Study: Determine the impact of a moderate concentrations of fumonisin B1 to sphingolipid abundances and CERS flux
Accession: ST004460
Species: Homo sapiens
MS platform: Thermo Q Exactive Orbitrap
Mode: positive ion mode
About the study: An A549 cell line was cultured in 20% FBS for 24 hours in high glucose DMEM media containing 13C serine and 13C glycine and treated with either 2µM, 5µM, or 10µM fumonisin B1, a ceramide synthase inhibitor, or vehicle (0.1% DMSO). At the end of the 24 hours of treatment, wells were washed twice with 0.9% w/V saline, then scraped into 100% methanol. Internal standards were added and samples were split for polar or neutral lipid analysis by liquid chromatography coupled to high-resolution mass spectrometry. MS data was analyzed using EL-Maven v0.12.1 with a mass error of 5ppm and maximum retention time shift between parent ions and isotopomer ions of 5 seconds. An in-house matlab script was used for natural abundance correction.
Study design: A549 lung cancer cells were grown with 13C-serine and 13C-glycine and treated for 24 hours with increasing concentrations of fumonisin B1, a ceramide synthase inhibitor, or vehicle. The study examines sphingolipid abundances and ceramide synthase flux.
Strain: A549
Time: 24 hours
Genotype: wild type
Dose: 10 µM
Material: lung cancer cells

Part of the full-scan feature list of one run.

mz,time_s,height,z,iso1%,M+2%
647.423,632,2.5e6,1,40,10
599.504,632,1.2e7,1,44,9
876.560,632,8.3e6,1,50,14
881.516,632,5.3e6,1,51,11
859.534,632,3.7e6,1,52,15
665.433,633,2.3e6,1,43,9
763.523,634,2.6e6,1,39,-
850.547,636,2.1e6,1,43,-
845.591,637,2.9e6,1,46,14
885.549,638,6.8e6,1,51,16
625.519,638,2.1e7,1,46,10
902.576,638,1.6e7,1,54,16
907.531,638,7.3e6,1,45,12
675.544,639,2.6e7,1,40,20
753.544,639,7.5e6,1,38,9
758.286,641,2.1e6,1,32,-
886.581,641,3.2e6,1,54,41
700.489,643,3.2e6,1,38,-
702.507,643,2.0e6,1,43,13
678.507,643,4.4e7,1,39,8
568.535,643,1.2e7,1,36,8
855.654,644,1.8e7,1,47,13
757.575,644,3.7e6,1,43,10
752.523,644,2.9e6,1,45,11
462.147,644,2.2e6,1,26,23
762.531,644,2.0e6,1,42,-
877.635,644,6.6e6,1,52,14
837.643,644,3.5e6,1,50,15
513.537,644,2.9e6,1,36,6
774.281,646,3.1e6,1,33,-
813.538,648,5.3e6,1,44,12
696.475,648,4.5e6,1,41,10
613.519,648,2.9e6,1,40,8
723.541,648,2.7e6,1,43,12
701.559,649,3.4e7,1,45,12
649.402,649,3.9e6,1,44,10
710.615,649,5.5e7,1,43,10
732.597,649,4.5e6,1,38,12
712.527,650,2.3e6,1,47,14
854.575,651,6.4e6,1,48,15
429.373,651,4.8e6,1,35,6
601.519,651,3.6e6,1,40,10
728.523,651,3.1e6,1,44,14
859.531,651,2.9e6,1,49,9
837.549,651,3.6e6,1,56,-
787.519,654,4.1e6,1,43,-
677.559,654,2.8e6,1,51,73
765.538,654,3.7e7,1,40,10
679.448,654,1.2e7,1,43,10
762.528,655,1.0e7,1,59,41
757.708,655,7.0e6,1,54,-
726.504,655,3.7e6,-,-,-
577.519,655,2.8e7,1,41,8
704.522,656,7.8e7,1,42,10
766.558,656,5.0e6,1,40,10
932.613,656,2.7e6,1,46,16
930.607,656,1.9e6,1,67,-
885.546,657,2.1e6,1,54,-
689.559,657,2.9e7,1,41,13
603.535,657,1.7e7,1,43,8
880.592,657,9.1e6,1,49,15
863.564,657,4.2e6,1,52,17
897.622,657,3.1e6,1,53,15
928.591,658,3.8e6,1,61,-
647.422,658,2.9e6,1,47,-
693.600,659,1.0e7,1,40,9
805.575,659,5.1e6,1,39,13
513.537,659,3.4e6,1,35,8
778.538,659,8.3e6,1,52,13
675.590,659,8.0e6,1,45,10
651.534,659,4.4e6,1,54,8
1652.095,659,2.5e6,1,70,47
627.535,661,1.1e8,1,45,10
904.591,661,9.5e7,1,53,16
887.564,661,4.0e7,1,52,14
692.522,661,2.2e7,1,40,11
1791.149,661,7.9e6,1,103,59
839.554,661,6.7e6,1,45,-
1774.122,661,3.9e6,1,104,55
774.281,661,2.2e6,1,31,-
1796.104,661,2.2e6,1,104,57
909.546,662,8.1e6,1,55,-
649.401,662,2.9e6,1,43,13
632.276,662,1.6e7,1,24,3
620.566,662,8.2e6,1,40,12
531.408,662,3.7e6,1,32,-
649.303,662,3.5e6,1,27,-
809.606,662,3.1e6,1,46,14
1678.111,662,2.3e6,1,81,50
754.538,663,2.1e7,1,48,11
1702.112,663,4.0e6,1,95,44
730.538,664,9.7e7,1,45,11
791.554,664,1.5e7,1,45,11
812.544,664,7.7e6,1,60,46
788.543,664,4.1e6,1,63,37
815.554,665,3.3e7,1,44,11
873.622,665,4.2e6,1,47,-
742.311,665,3.4e6,1,28,-
664.528,666,9.9e6,1,39,10
752.520,666,2.2e6,1,45,-
856.596,666,2.1e6,1,56,16
837.534,666,2.0e6,1,39,-
804.554,667,1.3e7,1,49,13
653.550,667,6.4e6,1,43,10
930.607,667,4.8e6,1,58,19
781.575,668,8.9e6,1,40,11
779.554,668,6.0e6,-,-,-
591.535,668,3.0e6,1,41,11
809.573,668,2.0e6,1,28,-
776.544,668,2.0e6,1,58,30
841.569,669,3.8e6,1,39,13
720.544,670,3.6e6,1,23,-
723.569,671,5.2e7,1,44,10
596.566,671,1.8e7,1,39,9
785.606,671,5.7e6,1,45,13
831.591,671,3.5e6,1,41,12
718.538,672,3.7e7,1,45,-
742.311,672,7.6e6,1,30,6
681.522,673,6.0e6,1,38,11
690.543,673,3.7e6,1,41,10
703.575,674,3.6e8,1,47,31
1406.143,674,3.9e6,1,106,82
725.556,674,1.4e7,1,47,30
646.581,674,3.2e6,1,47,10
817.569,675,9.8e6,1,55,-
814.560,675,2.5e6,-,-,-
854.569,676,6.3e6,1,55,19
1409.106,676,6.0e6,1,77,59
767.554,677,2.7e6,-,-,-
780.554,677,9.5e7,1,49,11
728.520,677,1.8e7,1,41,-
1486.085,677,6.2e6,1,85,47
802.535,677,3.4e6,1,44,-
706.538,678,4.9e8,1,43,10
1412.069,678,1.6e7,1,81,39
759.337,678,3.2e6,-,-,-
1436.069,678,2.6e6,1,80,-
1595.111,678,2.9e6,1,97,61
911.562,678,2.3e6,1,55,-
629.550,679,2.7e7,1,45,10
906.607,679,1.7e7,1,50,15
889.580,679,7.6e6,1,53,19
830.569,679,7.5e6,1,52,-
882.607,679,1.1e7,1,47,15
742.311,679,8.7e6,-,-,-
865.580,679,6.2e6,1,45,20
738.507,679,4.4e6,1,51,60
768.554,680,7.5e6,1,52,-
1499.100,680,2.8e6,1,63,31
1682.142,680,2.4e6,1,103,48
1658.142,681,2.4e6,1,96,40
605.550,681,4.3e7,1,40,9
744.553,681,2.4e7,1,47,13
1586.131,681,6.4e6,1,79,44
1583.122,682,3.6e6,1,100,77
812.541,682,2.3e6,-,-,-
793.569,682,1.0e8,1,47,12
756.553,682,5.3e7,1,46,11
738.646,682,4.4e7,1,45,10
790.559,682,3.4e7,1,57,36
536.165,682,1.0e7,1,40,27
815.551,682,8.1e6,1,39,-
756.326,682,7.0e6,1,30,-
655.566,682,6.0e6,1,38,10
880.585,682,3.4e6,1,62,-
525.537,683,4.6e7,1,35,7
729.591,683,1.0e7,1,53,18
822.754,683,5.2e6,1,61,14
932.622,683,4.7e6,1,56,17
896.770,683,3.3e6,1,75,24
819.572,683,2.3e6,-,-,-
678.543,683,2.0e6,1,51,-
806.569,683,8.6e7,-,-,-
543.547,683,1.7e7,1,36,7
565.529,683,4.2e6,1,42,-
524.531,683,3.0e6,-,-,-
507.526,683,2.8e6,1,38,-
740.558,683,2.6e6,1,43,-
1438.085,684,6.7e6,1,90,-
1525.115,684,5.5e6,-,-,-
1488.099,684,4.9e6,1,70,-
758.285,684,3.9e6,-,-,-
716.559,684,3.4e6,-,-,-
1512.100,684,2.7e6,1,64,-
1527.122,684,2.7e6,-,-,-
809.578,684,2.6e6,-,-,-
369.351,684,2.9e6,1,26,-
732.554,685,1.4e9,1,46,12
732.272,685,1.8e7,1,28,6
856.585,685,1.4e7,1,62,20
749.296,685,6.5e6,1,26,-
1526.119,685,4.9e6,-,-,-
843.585,685,3.8e6,1,43,-
743.313,685,3.6e6,-,-,-
1440.091,685,2.1e6,-,-,-
521.529,685,2.0e6,1,42,-
1464.101,686,7.9e7,1,90,42
765.525,686,3.1e6,-,-,-
1589.136,686,2.2e6,-,-,-
643.566,687,3.0e6,-,-,-
705.591,687,5.7e7,1,45,68
754.535,687,4.4e7,1,46,-
1422.054,687,2.6e6,-,-,-
920.622,687,2.5e6,1,50,-
1439.142,687,2.4e6,1,60,-
1437.138,687,2.0e6,1,82,-
690.507,688,9.1e6,1,43,54
770.569,688,6.6e6,1,50,-
631.566,688,3.3e6,1,55,13
1452.100,688,2.5e6,1,87,54
549.488,688,3.7e6,1,37,11
1423.058,689,2.0e6,-,-,-
770.509,689,3.2e6,-,-,-
1483.940,689,3.0e6,1,72,72
1466.910,689,2.5e6,1,86,70
756.541,689,2.5e6,-,-,-
774.281,690,6.0e6,1,30,-
1538.116,691,6.2e6,1,104,-
717.591,691,4.6e6,1,48,38
746.286,691,3.1e7,1,28,5
763.312,691,6.1e6,1,33,-
828.551,691,4.7e6,1,52,14
791.307,691,3.4e6,1,32,-
806.569,692,1.1e8,1,51,13
1490.117,692,2.2e7,1,85,42
651.567,692,2.5e6,1,35,-
819.586,692,2.7e6,-,-,-
764.558,693,6.5e6,1,55,-
704.559,693,1.9e6,1,42,-
720.554,693,6.5e7,1,44,11
1514.116,694,7.6e6,1,87,-
575.503,694,6.0e6,-,-,-
1478.118,694,3.6e6,1,94,40
1475.086,694,2.3e6,1,75,47
760.575,694,6.6e7,-,-,-
716.523,694,2.0e7,1,48,46
804.551,694,1.8e7,1,45,-
781.555,694,1.1e7,-,-,-
764.522,694,1.0e7,1,56,76
1518.139,694,7.0e6,-,-,-
1502.114,694,3.1e6,1,79,-
1588.133,694,2.1e6,1,140,-
782.569,695,4.5e8,1,49,-
1540.132,695,2.2e7,1,104,55
1564.132,695,1.1e7,1,109,-
785.578,695,1.1e7,-,-,-
682.290,695,4.0e6,-,-,-
623.504,695,2.0e6,-,-,-
660.308,695,8.3e7,1,30,4
677.335,695,1.9e7,1,32,5
720.366,695,2.6e6,1,27,-
1474.082,695,2.2e6,-,-,-
796.525,695,1.9e6,1,57,-
758.570,696,5.5e8,1,47,-
1516.131,696,1.5e7,1,91,-
1519.142,696,2.8e6,-,-,-
1504.076,696,2.4e6,1,124,72
576.507,696,1.9e6,-,-,-
722.512,696,3.7e7,1,47,28
780.552,696,2.3e7,-,-,-
761.578,696,1.3e7,-,-,-
690.543,696,1.1e7,1,48,-
1498.084,696,4.1e6,1,109,104
1522.084,696,3.6e6,1,89,92
1480.076,696,3.6e6,1,99,59
719.532,696,3.2e6,-,-,-
581.493,696,2.1e6,1,48,-
599.504,697,8.9e6,1,49,8
740.523,698,3.8e7,1,50,77
766.574,698,1.2e7,1,59,14
762.505,698,2.1e6,1,51,-
832.585,698,5.9e7,1,55,14
788.296,698,2.5e6,1,33,-
692.559,699,2.3e7,1,42,10
1590.148,699,3.8e6,1,108,-
854.567,699,2.3e6,1,59,-
710.512,699,2.2e6,1,57,30
1528.131,699,2.2e6,1,114,-
882.601,699,2.1e6,1,62,29
1504.132,700,5.1e6,1,83,40
657.582,700,2.8e6,1,40,12
790.539,701,1.0e7,1,51,67
1566.144,701,6.7e6,1,93,-
808.585,701,2.9e8,1,53,14
746.570,701,2.2e8,1,45,11
751.601,701,7.8e7,1,42,11
830.567,701,1.1e7,1,49,-
1616.164,701,4.5e6,1,112,64
1554.148,702,6.5e6,1,103,52
750.596,702,2.8e6,-,-,-
1493.135,702,2.6e6,1,58,-
1559.180,702,2.4e6,1,82,45
1497.164,702,1.9e6,1,107,43
1592.162,702,5.0e6,1,96,45
1530.147,702,3.6e6,1,88,41
704.523,702,3.1e6,1,54,26
1574.116,702,2.5e6,1,100,-
625.519,703,1.3e7,1,44,10
858.601,703,5.6e6,1,62,19
788.520,703,3.5e6,1,48,46
568.535,703,2.8e6,1,32,-
1550.112,703,2.3e6,1,113,103
1512.101,703,2.0e6,1,104,-
766.538,703,6.9e7,1,54,71
709.554,703,1.0e7,1,48,9
792.590,703,7.7e6,-,-,-
607.391,703,2.0e6,1,38,-
742.539,705,1.3e7,1,49,55
601.519,705,3.0e6,1,44,-
740.556,705,3.0e6,-,-,-
780.590,705,2.3e6,1,50,-
716.559,706,2.7e7,1,43,-
674.512,706,8.0e6,1,40,23
1484.921,706,5.8e6,1,84,77
736.528,706,1.9e6,1,56,-
784.585,706,2.0e8,1,48,13
731.607,706,2.6e7,1,46,45
832.264,706,6.4e6,1,27,-
849.290,706,2.7e6,1,35,-
856.583,706,2.3e6,1,44,-
794.567,707,4.2e6,1,53,-
820.586,707,2.6e6,1,58,-
772.585,707,8.6e7,1,51,12
790.574,707,9.1e6,1,50,-
1194.818,707,7.0e6,1,85,34
1518.148,709,1.1e7,1,88,-
1506.149,709,6.4e6,1,92,39
1452.137,709,5.9e6,1,75,38
1543.152,709,5.7e6,-,-,-
1569.167,709,3.7e6,-,-,-
1480.132,709,2.5e6,1,89,48
756.551,709,2.5e7,1,46,-
730.539,709,5.1e6,1,46,-
1466.113,709,2.0e6,1,69,-
734.570,710,6.8e8,1,45,11
718.575,710,7.0e7,1,45,11
1468.133,710,2.6e7,1,95,47
1500.097,710,2.1e6,1,118,-
748.527,710,4.3e7,1,49,37
1482.091,710,5.7e6,1,101,-
1568.161,710,4.5e6,-,-,-
796.585,711,1.3e7,1,54,13
1500.142,711,3.2e6,1,108,-
607.508,711,2.3e6,1,44,-
766.574,711,5.0e7,1,49,-
834.601,711,4.8e7,1,50,15
665.583,711,5.7e6,1,43,11
704.559,711,3.1e6,1,51,-
692.522,711,2.1e6,1,55,-
766.678,712,1.2e7,1,48,10
1458.091,712,7.6e6,1,91,73
846.279,712,6.7e6,1,27,-
754.538,712,3.6e6,1,60,-
1468.926,712,2.7e6,1,74,70
863.306,712,1.9e6,1,36,-
1472.047,712,1.9e6,1,106,-
742.574,713,9.5e6,1,45,-
746.510,713,4.9e6,1,54,-
816.590,713,3.0e6,1,50,-
1485.955,713,2.6e6,1,98,86
1478.154,713,2.4e6,1,93,-
1502.153,713,2.1e6,1,79,-
724.528,713,1.9e8,1,47,32
610.184,713,2.4e7,1,51,30
1494.148,713,1.6e7,1,92,43
583.508,713,1.1e7,1,46,10
1448.049,713,1.1e7,1,88,85
1526.155,713,3.0e6,1,89,-
706.574,714,3.8e6,1,53,15
1508.105,714,3.4e6,1,113,-
1594.178,714,2.6e6,1,123,-
1484.106,714,4.8e7,1,92,66
768.589,714,4.6e7,1,49,13
1528.169,714,6.9e6,1,97,47
1544.162,714,5.9e6,1,99,-
700.528,714,4.8e6,1,51,30
1533.165,714,3.0e6,1,43,-
823.605,714,2.3e6,-,-,-
1882.424,714,2.1e6,-,-,-
744.591,715,2.0e7,1,45,12
1535.124,715,3.2e6,-,-,-
1504.168,715,2.9e6,-,-,-
1553.172,715,1.9e6,-,-,-
553.568,715,1.2e7,1,35,11
771.575,715,2.1e6,-,-,-
760.585,716,2.6e9,1,48,13
760.304,716,5.2e8,1,31,5
1520.164,716,2.3e8,1,90,41
1519.598,716,1.7e7,1,68,21
820.359,716,1.7e7,1,37,9
782.283,716,1.1e7,-,-,-
571.579,716,4.8e6,1,58,-
1542.145,716,4.3e6,1,86,-
1900.955,716,2.8e6,-,-,-
1151.868,716,2.3e6,2,146,-
1883.428,716,2.3e6,1,71,-
777.328,716,1.8e8,1,30,5
782.567,716,5.6e7,1,46,-
1536.623,716,1.5e7,1,67,19
798.541,716,5.8e6,1,45,13
